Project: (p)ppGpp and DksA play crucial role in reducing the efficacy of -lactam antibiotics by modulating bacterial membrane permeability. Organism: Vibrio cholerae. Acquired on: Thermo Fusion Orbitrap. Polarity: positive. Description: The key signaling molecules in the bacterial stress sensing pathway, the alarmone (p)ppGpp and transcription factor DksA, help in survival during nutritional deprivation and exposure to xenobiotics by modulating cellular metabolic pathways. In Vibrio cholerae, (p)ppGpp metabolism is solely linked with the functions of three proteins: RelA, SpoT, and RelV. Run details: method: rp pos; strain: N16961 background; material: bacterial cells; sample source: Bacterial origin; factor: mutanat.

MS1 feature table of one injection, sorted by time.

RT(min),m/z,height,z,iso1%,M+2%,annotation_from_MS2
11.28,364.7307,4.4e5,-,-,-,
11.28,372.7168,7.0e4,2,47,-,
11.31,690.5071,2.1e7,1,41,10,
11.31,709.4803,1.6e5,2,76,-,
11.31,690.2954,1.6e5,-,-,-,
11.31,690.7107,1.5e5,-,-,-,
11.31,690.2705,1.4e5,1,15,-,
11.31,690.2825,1.4e5,1,16,-,
11.31,690.7371,1.3e5,-,-,-,
11.31,690.7246,1.2e5,-,-,-,
11.31,689.4002,4.2e4,-,-,-,
11.31,685.7096,3.8e4,-,-,-,
11.31,717.9669,3.3e4,2,112,-,
11.31,540.4109,3.3e4,-,-,-,
11.34,487.3604,2.0e5,1,28,-,
11.34,482.4053,1.9e5,1,27,-,C25H56NO7+
11.34,443.3345,1.9e5,1,25,-,
11.34,526.4313,1.9e5,1,28,-,
11.34,570.4578,1.6e5,1,34,-,C29H64NO9+
11.34,531.3868,1.5e5,1,27,-,
11.34,438.3791,1.3e5,1,24,-,
11.34,575.4128,1.2e5,1,33,-,
11.34,614.4845,1.1e5,1,29,-,
11.34,465.3788,9.7e4,1,23,-,
11.34,619.4393,8.5e4,1,35,-,
11.34,399.3082,8.4e4,-,-,-,
11.34,658.5103,7.8e4,1,34,-,
11.34,357.2434,7.7e4,-,-,-,
11.34,509.4049,6.8e4,-,-,-,
11.34,421.3526,6.3e4,-,-,-,
11.34,553.4310,5.9e4,1,29,-,
11.34,663.4659,5.7e4,1,25,-,
11.34,701.4924,4.9e4,2,91,-,
11.34,394.3530,4.7e4,-,-,-,
11.34,377.3262,4.7e4,-,-,-,
11.34,702.5356,4.0e4,1,53,-,
11.34,597.4577,3.5e4,1,42,-,
11.34,457.3139,3.4e4,-,-,-,
11.34,452.3583,3.4e4,-,-,-,
11.34,501.3398,3.2e4,-,-,-,
11.37,365.2324,1.9e5,2,23,-,
11.37,427.3896,1.3e5,-,-,-,
11.37,485.2874,4.8e4,-,-,-,
11.37,413.2876,3.6e4,-,-,-,
11.37,291.1956,3.5e4,-,-,-,
11.37,467.2770,3.4e4,-,-,-,
11.37,369.2612,3.4e4,-,-,-,
11.37,408.3321,3.2e4,-,-,-,
11.40,356.3524,1.6e5,1,22,-,C22H46NO2+
11.40,378.3347,3.4e4,-,-,-,
11.42,256.2636,3.4e5,-,-,-,Palmitamide; C16H33NO [M+H]+
11.42,706.5018,1.3e5,1,43,9,
11.45,515.4130,2.2e5,1,32,6,
11.45,101.0962,1.9e5,-,-,-,
11.48,532.4395,3.0e5,1,33,6,
11.48,537.3949,2.4e5,1,31,5,
11.48,522.5973,1.1e5,1,37,-,C36H76N+
11.48,336.3262,7.1e4,1,26,-,
11.48,363.1965,5.6e4,1,24,-,
11.51,259.2057,1.1e5,1,22,-,
11.51,736.5131,4.4e4,1,51,-,
11.54,549.4878,7.2e5,1,37,7,C35H65O4+
11.54,738.5276,2.6e5,1,46,8,PG 32:1; C38H73O10P [M+NH4]+
11.54,523.4722,1.8e5,-,-,-,C33H64O5 [M+H-H2O]+
11.54,87.0806,1.2e5,-,-,-,C5H11O+
11.54,722.4877,6.7e4,2,100,-,
11.57,577.5201,4.5e4,-,-,-,
11.57,511.3033,4.0e4,-,-,-,
11.60,721.5013,2.7e5,-,-,-,C38H73O10P [M+H]+
11.60,547.4586,7.0e4,-,-,-,
11.60,552.4137,5.2e4,-,-,-,
11.60,385.7245,4.1e4,1,37,-,
11.60,623.5362,4.0e4,1,39,-,
11.60,712.5124,3.8e4,1,48,-,
11.60,530.4318,3.6e4,-,-,-,
11.63,716.5229,9.7e6,1,44,10,PE 34:2; C39H74NO8P [M+H]+
11.63,743.4833,3.8e5,1,40,9,C38H73O10P [M+Na]+
11.63,228.2322,1.6e5,1,15,-,
11.63,717.4684,7.7e4,-,-,-,
11.63,339.1844,6.0e4,-,-,-,
11.63,504.8509,4.1e4,-,-,-,
11.63,727.5073,3.6e4,2,83,-,
11.66,413.2663,3.6e5,1,27,-,
11.66,634.4442,1.4e5,1,37,-,PE 28:1; C33H64NO8P [M+H]+
11.66,524.4756,6.2e4,1,20,-,
11.69,391.2844,6.3e5,1,27,3,
11.69,282.2792,1.9e5,1,20,-,
11.69,353.2663,1.4e5,1,22,-,
11.69,678.5067,4.2e4,1,44,-,
11.69,331.2844,3.5e4,-,-,-,
11.72,377.7385,7.8e5,2,42,-,
11.72,738.5043,5.1e5,1,47,8,C39H74NO8P [M+Na]+
11.72,735.4958,1.6e5,2,86,-,
11.72,369.7497,1.4e5,2,46,-,
11.72,722.5048,1.3e5,-,-,-,
11.72,741.4678,8.3e4,1,40,-,
11.72,737.9851,5.5e4,2,75,-,
11.72,695.4858,4.9e4,-,-,-,
11.72,673.4806,3.4e4,-,-,-,
11.72,744.5537,3.1e4,-,-,-,
11.75,547.4721,1.4e5,1,43,-,C35H63O4+
11.75,759.4477,1.1e5,-,-,-,
11.75,719.4863,7.7e4,1,43,-,
11.75,270.2792,7.1e4,1,21,-,
11.78,457.3500,8.8e4,1,30,-,
11.78,496.4208,6.9e4,1,25,-,
11.78,501.3762,5.9e4,1,29,-,
11.78,540.4470,4.9e4,1,39,-,
11.78,545.4025,4.3e4,1,27,-,
11.78,800.4749,4.2e4,1,41,-,
11.78,452.3946,4.1e4,1,27,-,
11.78,413.3238,4.0e4,-,-,-,
11.78,584.4734,3.9e4,1,45,-,
11.78,589.4287,3.6e4,-,-,-,
11.81,378.7466,4.4e4,2,76,-,
11.84,760.4513,4.4e4,1,27,-,
11.84,757.4320,3.3e4,1,49,-,
11.87,760.4858,3.4e4,1,43,-,
11.90,371.3157,6.3e4,1,22,-,
11.93,393.2976,5.7e4,1,25,-,
11.96,116.9861,1.1e6,1,2,-,
11.96,134.9966,4.7e5,1,3,-,
11.96,149.0122,4.7e5,1,4,-,
11.96,84.9599,4.3e5,-,-,-,
11.96,166.9849,4.7e4,-,-,-,
11.96,162.9737,4.3e4,-,-,-,
11.99,102.9704,1.1e5,-,-,-,
11.99,162.9914,8.6e4,-,-,-,
11.99,120.9809,4.7e4,-,-,-,
11.99,148.9758,3.6e4,-,-,-,
12.01,133.0347,2.3e5,1,3,-,
12.01,283.2244,2.1e5,1,17,-,C15H32NaO3+
12.01,301.1687,1.4e5,1,15,-,
12.01,309.2037,9.4e4,-,-,-,
12.01,140.9525,7.0e4,-,-,-,
12.01,101.0085,4.8e4,1,15,-,
12.01,301.1411,3.9e4,1,21,-,
12.01,103.9782,3.5e4,-,-,-,
12.01,88.9911,3.1e4,-,-,-,
12.04,297.2400,3.9e5,1,19,2,
12.04,255.1566,8.3e4,-,-,-,C12H24NaO4+
12.04,172.9787,3.7e4,-,-,-,
12.07,184.0581,3.9e4,-,-,-,
12.10,142.9494,3.9e4,1,18,61,
12.10,135.0322,3.4e4,-,-,-,
12.10,134.0354,3.2e4,-,-,-,
12.13,441.2976,3.9e4,-,-,-,
12.19,239.1618,1.0e5,-,-,-,
12.19,155.0295,7.5e4,-,-,-,
12.22,127.0347,8.7e4,-,-,-,
12.31,141.0139,4.2e4,-,-,-,
12.58,181.0287,5.6e4,-,-,-,
12.66,125.0390,1.8e5,1,2,-,
12.69,153.0339,6.3e4,-,-,-,
12.75,162.9914,3.5e4,-,-,-,
12.78,111.0806,3.1e4,-,-,-,
13.14,162.9914,3.4e4,-,-,-,
13.70,165.0910,3.1e4,-,-,-,
